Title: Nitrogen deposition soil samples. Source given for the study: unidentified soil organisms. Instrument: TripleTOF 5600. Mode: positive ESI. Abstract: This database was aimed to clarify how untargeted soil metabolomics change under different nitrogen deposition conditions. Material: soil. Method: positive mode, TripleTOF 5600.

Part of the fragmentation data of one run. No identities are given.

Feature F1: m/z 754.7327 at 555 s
dominant (above 60% of base peak): 681.6467; 645.6267 | major (25-60%): 663.6380 | minor (5-25%): 719.5320; 381.3848; 74.0984 | trace (below 5%): 754.7415; 737.6122; 737.5363; 719.5935; 719.4448; 718.6016; 701.5619; 682.6635; 669.4135; 425.3484; 364.3604; 352.1963; 100.1139

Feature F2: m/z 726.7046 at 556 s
dominant (above 60% of base peak): 681.6460; 645.6247 | major (25-60%): 663.6399; 381.3843 | minor (5-25%): 364.3560 | trace (below 5%): 646.6367; 100.1132

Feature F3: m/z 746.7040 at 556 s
dominant (above 60% of base peak): 665.5952 | major (25-60%): 701.6181; 401.3531; 384.3257 | minor (5-25%): 683.6041 | trace (below 5%): 355.3017

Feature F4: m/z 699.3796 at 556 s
dominant (above 60% of base peak): 663.5817 | major (25-60%): 681.5803; 401.3503; 384.3207 | minor (5-25%): 682.4776; 681.6310; 681.6039; 681.5241; 645.6154; 510.4686; 417.3428; 400.3170; 399.3507; 399.3320; 382.3113; 105.0704 | trace (below 5%): 665.5931; 646.4579; 365.2788; 355.3017; 355.2897; 314.2558; 285.3008; 258.1918; 151.1481; 119.0890; 109.0978

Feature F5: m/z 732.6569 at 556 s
dominant (above 60% of base peak): 665.5984 | major (25-60%): 701.6116; 401.3542; 384.3295 | minor (5-25%): 697.5240; 696.5955; 683.6190 | trace (below 5%): 715.5722; 714.6230; 714.5789; 702.6196; 679.5602; 665.6672; 449.3880; 398.3405; 355.3076

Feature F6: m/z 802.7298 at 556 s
dominant (above 60% of base peak): 681.6313; 667.5948; 102.1282 | major (25-60%): 767.6301; 767.5146; 703.6309; 703.6034; 701.6116; 667.6226; 665.5818; 663.6123; 402.3621; 401.3559 | minor (5-25%): 784.6129; 766.5640; 749.5177; 731.5929; 703.6590; 702.6093; 701.6453; 685.6121; 666.6202; 666.5932; 645.6699; 645.6200; 402.3916; 384.3315; 384.3235

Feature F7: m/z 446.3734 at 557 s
dominant (above 60% of base peak): 392.3916 | major (25-60%): 446.3760; 410.4043; 130.1577 | minor (5-25%): 428.3670; 411.3183; 302.2488; 226.2287; 107.0460; 73.0467 | trace (below 5%): 169.0273; 97.1011; 69.0722

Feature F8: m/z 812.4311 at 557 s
dominant (above 60% of base peak): 812.4232; 763.3727; 437.1713 | major (25-60%): 745.3820; 405.1482 | minor (5-25%): 777.5726; 777.5371; 759.4594; 745.3453; 741.5731; 727.3566; 713.3315; 668.5939; 552.5342; 549.2629; 547.2471; 545.3555; 535.2452; 386.3398; 321.2058; 169.0090; 161.1301 | trace (below 5%): 763.4193; 153.0864

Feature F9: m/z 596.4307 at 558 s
dominant (above 60% of base peak): 284.2948 | minor (5-25%): 313.3230; 312.3180; 311.3139; 310.3134; 287.3050; 286.3016; 285.2975 | trace (below 5%): 596.4360; 277.2792; 275.2717

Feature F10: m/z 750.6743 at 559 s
dominant (above 60% of base peak): 441.3735; 332.2997; 310.3089 | major (25-60%): 441.3560 | minor (5-25%): 441.3246; 440.3557; 423.3142; 205.1936 | trace (below 5%): 57.0741

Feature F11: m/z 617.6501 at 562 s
dominant (above 60% of base peak): 333.2970 | major (25-60%): 334.2963; 332.2924; 310.3130 | minor (5-25%): 599.5266; 599.4876; 582.4586; 581.4714; 533.4186; 476.4451; 312.2571; 311.2528; 308.2916; 308.2804; 307.2898; 306.2730; 293.2836; 284.2889; 269.2121; 215.1383; 95.0891 | trace (below 5%): 334.3232; 308.3065; 307.2821; 201.1128; 147.1144; 135.1121; 81.0702

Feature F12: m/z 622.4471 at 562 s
dominant (above 60% of base peak): 312.3177; 311.3139 | major (25-60%): 313.3183; 310.3100 | minor (5-25%): 295.2903; 294.2872; 293.2850; 277.2804; 276.2780; 275.2732; 97.1013 | trace (below 5%): 296.2915; 278.2827; 150.1359; 149.1337; 136.1203; 135.1165; 123.1141; 121.1023; 114.0905; 111.1163; 109.1016; 98.1066; 95.0858; 84.0894; 83.0865; 81.0708; 69.0721

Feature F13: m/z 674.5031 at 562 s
dominant (above 60% of base peak): 674.4973 | major (25-60%): 391.2886; 149.0241 | minor (5-25%): 662.5150; 639.5990; 639.5737; 639.5458; 621.4694; 401.3474; 365.3462; 365.2982; 358.3116; 284.2914; 279.1594; 167.0327; 71.0869 | trace (below 5%): 638.5789; 375.3331; 365.3099; 261.1493; 247.1711; 183.1446; 181.0804; 177.1105; 109.0980; 95.0881; 89.0599; 85.0675

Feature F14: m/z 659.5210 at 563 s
dominant (above 60% of base peak): 659.5148; 334.2359; 310.2978; 177.1335 | major (25-60%): 284.3096 | minor (5-25%): 461.3282; 197.1371; 109.1002; 105.0714

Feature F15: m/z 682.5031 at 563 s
dominant (above 60% of base peak): 646.6274 | minor (5-25%): 665.5143; 664.6399; 382.3849; 381.3776; 365.3579 | trace (below 5%): 552.4308; 364.3516; 310.3096; 245.1846; 100.1119

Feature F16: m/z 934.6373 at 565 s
dominant (above 60% of base peak): 934.6323 | major (25-60%): 749.4322; 693.3605; 527.2989; 471.2393 | minor (5-25%): 805.4677; 731.4393; 731.4140; 675.3558; 675.3311; 665.6195; 639.4288; 637.3016; 637.2812; 619.2949; 583.3738; 581.2455; 563.2258; 415.1790 | trace (below 5%): 861.5801; 861.5393; 805.5120; 787.4693; 675.3853; 639.3950; 563.2502; 384.3215; 310.3149

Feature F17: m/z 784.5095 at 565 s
dominant (above 60% of base peak): 310.3096 | major (25-60%): 784.5210; 687.4984 | minor (5-25%): 749.6019; 749.5902; 749.5148; 731.5328; 731.5060; 574.4167; 475.3193; 457.3669; 457.1967; 456.4163; 423.3715; 393.3022; 351.1569; 293.2921; 291.1929; 275.1123; 163.0712; 147.0827; 133.0666; 121.1012; 121.0645; 107.0497 | trace (below 5%): 201.0850; 191.1795; 109.0963

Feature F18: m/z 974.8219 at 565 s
dominant (above 60% of base peak): 665.5161; 245.1884 | minor (5-25%): 974.8251; 939.6352; 665.5613; 665.5499; 637.5334; 552.4462; 552.4262; 421.3343; 310.3112; 86.0994 | trace (below 5%): 637.5065; 506.4117; 293.2682

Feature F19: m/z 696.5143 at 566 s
dominant (above 60% of base peak): 310.3072 | major (25-60%): 660.6362; 660.5931; 387.3297; 386.3354 | minor (5-25%): 679.5312; 678.5945; 661.5005; 401.3469; 387.2956; 386.3636; 381.3755; 341.0026; 313.1484; 312.3221; 275.2690; 189.0838; 167.0973; 147.0791; 133.0665; 121.0684; 109.1042 | trace (below 5%): 311.3045; 91.0539

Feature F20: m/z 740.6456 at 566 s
dominant (above 60% of base peak): 681.6446; 645.6252; 413.3395 | major (25-60%): 663.6580; 381.3851 | minor (5-25%): 722.6014; 722.5607; 705.6355; 705.5628; 705.5123; 687.5421; 687.4826; 681.6111; 659.6418; 431.3651; 431.3492; 431.2296; 430.3354; 423.3599; 385.3440; 381.3022; 341.2843; 310.3091; 275.2725; 135.1211; 121.0979 | trace (below 5%): 723.5568; 669.5441

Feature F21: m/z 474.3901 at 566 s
dominant (above 60% of base peak): 457.3306 | minor (5-25%): 439.3496; 373.2627; 213.1643; 175.1517; 173.1312; 135.1145; 109.1006; 81.0696; 69.0737 | trace (below 5%): 113.0565; 97.1023

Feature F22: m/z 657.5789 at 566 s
dominant (above 60% of base peak): 639.5663 | major (25-60%): 622.4707; 384.3247; 358.2994 | minor (5-25%): 639.5048; 622.5594; 604.4899; 604.4500; 424.3745; 401.3466; 375.3427; 358.3188; 355.2885; 348.2597; 332.2977; 313.2676; 137.1324; 121.0972; 109.0988; 105.0749 | trace (below 5%): 639.6227; 215.1786; 179.1096

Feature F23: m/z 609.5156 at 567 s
dominant (above 60% of base peak): 430.3758 | major (25-60%): 609.5174; 591.4227; 412.3654; 355.0712; 299.3195; 281.0602; 263.2370; 245.2265; 95.0853 | minor (5-25%): 591.5770; 591.5237; 429.3863; 429.3661; 412.3852; 411.3375; 328.2740; 300.3211; 299.2459; 296.2603; 279.2342; 261.2122; 221.0880; 172.1305; 149.1290; 147.1181; 125.0961; 79.0603

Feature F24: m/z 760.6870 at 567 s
dominant (above 60% of base peak): 701.6153; 665.6016 | major (25-60%): 401.3512; 384.3232 | minor (5-25%): 725.5888; 702.6183; 683.6117; 451.3431; 433.3963; 355.3002 | trace (below 5%): 760.6876; 742.5414; 666.6156; 666.5852; 475.3298; 451.3632; 383.3308; 333.2922; 310.3121

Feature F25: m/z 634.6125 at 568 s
dominant (above 60% of base peak): 310.3100 | minor (5-25%): 617.4117; 325.3228; 293.2857; 275.2751 | trace (below 5%): 311.3178; 240.2362; 212.1981; 205.1955; 191.1774; 184.1663; 163.1503; 135.1146; 128.1068; 121.1050; 109.1041; 100.0757; 97.1015; 95.0875; 81.0720

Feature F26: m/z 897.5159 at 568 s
dominant (above 60% of base peak): 862.4766 | minor (5-25%): 880.5842; 879.5835; 862.4344; 844.5275; 844.4631; 826.4719; 699.4913; 681.4822; 457.3112; 429.3002; 427.3533; 409.3633; 370.1528; 225.1507; 207.1370 | trace (below 5%): 862.5511; 844.5008; 655.4597; 637.4669; 567.4589; 493.3678; 476.2263; 370.1310; 208.1031; 195.0390; 169.0813

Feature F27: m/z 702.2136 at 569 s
dominant (above 60% of base peak): 666.5988 | major (25-60%): 402.3558; 385.3298 | minor (5-25%): 684.6096; 429.0912; 401.3544; 384.3278; 371.1013; 355.0689; 341.0183 | trace (below 5%): 667.6100; 667.1671; 665.5986; 445.1186; 368.3039; 356.3022; 355.2972; 281.0509; 266.9999; 223.0645; 131.0874

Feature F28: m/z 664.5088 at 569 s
dominant (above 60% of base peak): 664.4998; 646.6313 | major (25-60%): 646.5312; 646.4849; 629.4869 | minor (5-25%): 629.5459; 629.4623; 569.4185; 382.3855; 381.3711; 353.2639; 337.2841; 291.1889; 83.0875; 60.0894 | trace (below 5%): 647.4819; 629.5140; 529.3810; 310.3233

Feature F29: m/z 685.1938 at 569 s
dominant (above 60% of base peak): 667.6136 | major (25-60%): 386.3421; 384.3295 | minor (5-25%): 685.1978; 667.5596; 647.6583; 445.1241; 430.0897; 429.0901; 403.3649; 401.3543; 401.3378; 355.0743; 355.0581; 341.0217; 223.0632; 105.0707 | trace (below 5%): 667.4749; 666.5957; 665.4704; 649.6599; 649.6307; 649.5195; 371.0943; 355.3043; 342.0295; 221.0901; 147.0612

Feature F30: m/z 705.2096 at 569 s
dominant (above 60% of base peak): 669.6040; 358.0706; 357.0659 | major (25-60%): 687.6144; 687.5787; 687.4922; 670.1540; 668.6191; 448.1110; 374.1054; 373.1054; 371.1109; 356.0667; 355.0764; 344.0178; 343.0129; 342.0205; 283.0520; 282.0529; 223.0628 | minor (5-25%): 670.2036; 669.6346; 667.5880; 432.0865; 431.0844; 388.3580; 281.0562; 268.0012

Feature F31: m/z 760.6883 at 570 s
dominant (above 60% of base peak): 665.5968 | major (25-60%): 701.6218; 683.5984; 401.3523; 384.3225 | minor (5-25%): 760.6919; 673.6501; 381.3929 | trace (below 5%): 729.6752; 707.5798; 679.6171; 666.5884; 409.4111; 364.3534; 355.2990; 131.0832

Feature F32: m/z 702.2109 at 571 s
dominant (above 60% of base peak): 666.5996 | major (25-60%): 402.3558; 385.3290 | minor (5-25%): 684.6102; 665.5962; 401.3538; 384.3268; 371.1028; 355.0714 | trace (below 5%): 685.6257; 667.6151; 445.1225; 429.0877; 356.3049; 355.3001; 341.0168; 281.0528; 266.9988; 105.0696

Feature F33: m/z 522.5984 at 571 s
dominant (above 60% of base peak): 522.5931 | minor (5-25%): 431.1804; 415.1448 | trace (below 5%): 520.9449; 487.4125; 463.3931; 416.1645; 415.1897; 415.1799; 401.1259; 399.1325; 399.1036; 341.0146; 311.2861; 298.3521; 298.3431; 270.3181; 207.0269

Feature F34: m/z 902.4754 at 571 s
dominant (above 60% of base peak): 540.2567 | major (25-60%): 902.4690; 460.3349 | minor (5-25%): 870.4615; 870.4302; 687.3291; 687.2953; 607.4022; 572.2742; 460.3111; 443.3059; 364.1791; 219.1751; 189.1040 | trace (below 5%): 884.4533; 870.4888; 867.6268; 719.3812; 670.3104; 541.2538; 515.2519; 432.1859; 331.2033; 313.2054; 157.0795; 120.0792

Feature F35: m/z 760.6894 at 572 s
dominant (above 60% of base peak): 665.5949 | major (25-60%): 701.6191; 401.3534; 384.3243 | minor (5-25%): 760.7007; 683.6093; 355.2969 | trace (below 5%): 702.6285; 701.6618; 693.6245; 666.5900; 665.5081; 429.3776; 367.2994

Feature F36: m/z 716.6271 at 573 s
dominant (above 60% of base peak): 699.5981; 681.5809; 663.5793 | major (25-60%): 384.3271 | minor (5-25%): 681.6268; 680.6050; 679.4186; 401.3524; 399.3406; 383.4073; 382.3279 | trace (below 5%): 698.6048; 698.5672; 682.6050; 681.5081; 680.6276; 664.5969; 662.6050; 639.5884; 535.4119; 417.3671; 382.3128; 355.3007; 335.2729; 147.1181; 122.0995

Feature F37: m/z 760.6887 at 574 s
dominant (above 60% of base peak): 665.5935 | major (25-60%): 701.6216; 401.3508; 384.3249 | minor (5-25%): 760.6788; 683.6066 | trace (below 5%): 725.5960; 707.5311; 683.5641; 665.4977; 367.3047; 355.2932; 131.0847

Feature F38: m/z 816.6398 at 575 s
dominant (above 60% of base peak): 816.6321 | minor (5-25%): 781.6158; 781.5466; 763.5207; 745.5467; 547.3154; 479.2938; 459.3142; 133.0856 | trace (below 5%): 799.6502; 763.5879; 701.5931; 681.6723; 681.6226; 665.5829; 635.4824; 459.4248; 341.3360; 231.1737; 133.0686; 89.0616; 73.0690

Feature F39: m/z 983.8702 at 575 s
dominant (above 60% of base peak): 983.8652; 665.5912 | major (25-60%): 965.8853 | minor (5-25%): 965.8406; 947.8227; 683.5892; 401.3577; 384.3231 | trace (below 5%): 930.6746; 816.5176; 683.6192; 423.3482

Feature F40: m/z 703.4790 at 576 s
dominant (above 60% of base peak): 667.6033 | minor (5-25%): 703.4803; 685.6135; 668.6191; 665.5981; 403.3621; 402.3571; 401.3524; 386.3353; 385.3301 | trace (below 5%): 686.6180; 535.4187; 387.3504; 384.3276; 357.3110; 356.3006; 117.0707; 105.0707

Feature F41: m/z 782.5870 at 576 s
dominant (above 60% of base peak): 703.6324 | minor (5-25%): 782.5815; 724.6031; 667.5969; 386.3366; 385.3371 | trace (below 5%): 764.5673; 747.5491; 729.5507; 703.5854; 681.6562; 667.6237; 447.3095; 433.3065; 423.3698; 402.3531; 384.3285; 117.0738

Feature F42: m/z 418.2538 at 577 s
dominant (above 60% of base peak): 418.2505; 401.2224; 383.3123; 341.3054; 339.3468; 201.1129; 129.0572 | major (25-60%): 117.0523; 111.0438; 101.0606; 46.0678 | minor (5-25%): 400.3429; 338.3551; 311.1450; 183.1061; 147.0794; 83.0561; 80.0504; 55.0564 | trace (below 5%): 89.0575

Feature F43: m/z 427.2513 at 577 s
dominant (above 60% of base peak): 427.2528 | major (25-60%): 179.0010; 164.9863 | minor (5-25%): 409.3423; 345.1728; 329.1465; 261.0788; 247.0654; 194.9974 | trace (below 5%): 243.1755; 157.0991; 135.0440; 121.1011; 111.1208; 95.0853; 93.0722; 89.0622; 85.1069; 83.0850; 81.0698

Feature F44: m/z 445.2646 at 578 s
dominant (above 60% of base peak): 427.2597; 179.0011 | major (25-60%): 427.3707; 427.3550; 427.2428; 381.3632; 247.0626; 171.1183 | minor (5-25%): 427.2907; 409.3562; 273.1840; 261.0732; 221.1158; 165.0891; 164.9824; 131.0847; 123.1217; 109.0971; 83.0870; 81.0689 | trace (below 5%): 203.1009; 163.1463; 151.0865; 151.0743; 147.1146; 71.0845; 57.0757

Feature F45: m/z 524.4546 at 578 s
dominant (above 60% of base peak): 489.4664; 489.4242 | major (25-60%): 506.4941; 95.0854 | minor (5-25%): 507.4498; 507.3575; 471.4210; 80.0555; 80.0492

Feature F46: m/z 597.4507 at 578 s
dominant (above 60% of base peak): 423.3612 | major (25-60%): 597.4499 | minor (5-25%): 579.5217; 579.4935; 579.4204; 562.4551; 543.4921; 341.3745; 313.3327; 284.2891; 282.0478; 135.1147; 95.0854 | trace (below 5%): 562.5187; 233.1935; 145.1009; 135.0868; 107.0831; 105.0676

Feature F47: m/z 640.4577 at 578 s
dominant (above 60% of base peak): 605.4619; 587.4622 | major (25-60%): 622.5363; 605.5183; 349.2333; 313.2729 | minor (5-25%): 622.5612; 569.5166; 569.4846; 563.4973; 423.3641; 309.2819; 307.1889; 275.1954; 219.2087; 97.1035; 95.0865; 93.0720; 81.0675; 67.0565 | trace (below 5%): 311.2672; 293.2040; 189.1674; 131.0866; 46.0668

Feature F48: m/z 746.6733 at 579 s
dominant (above 60% of base peak): 665.5942 | major (25-60%): 701.6149; 401.3517; 384.3263 | minor (5-25%): 746.6675; 693.6285; 683.6097; 550.6226 | trace (below 5%): 729.6543; 669.6347; 412.3647; 355.2997

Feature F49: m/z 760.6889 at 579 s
dominant (above 60% of base peak): 665.5933 | major (25-60%): 701.6166; 401.3505; 384.3251 | minor (5-25%): 683.6061 | trace (below 5%): 746.5034; 742.5271; 666.5817; 665.5414; 384.2959; 355.2929; 105.0727

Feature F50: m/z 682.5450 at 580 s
dominant (above 60% of base peak): 646.6291 | major (25-60%): 664.6402 | minor (5-25%): 665.5173; 382.3869; 381.3862; 365.3627 | trace (below 5%): 664.5650; 566.4545; 449.3715; 364.3576; 217.1539; 100.1120

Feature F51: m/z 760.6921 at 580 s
dominant (above 60% of base peak): 665.5968 | major (25-60%): 701.6161; 401.3533; 384.3279 | minor (5-25%): 760.6875; 683.6229; 683.5975; 646.6376; 382.3873; 381.3907 | trace (below 5%): 665.6438; 663.5166; 355.2918
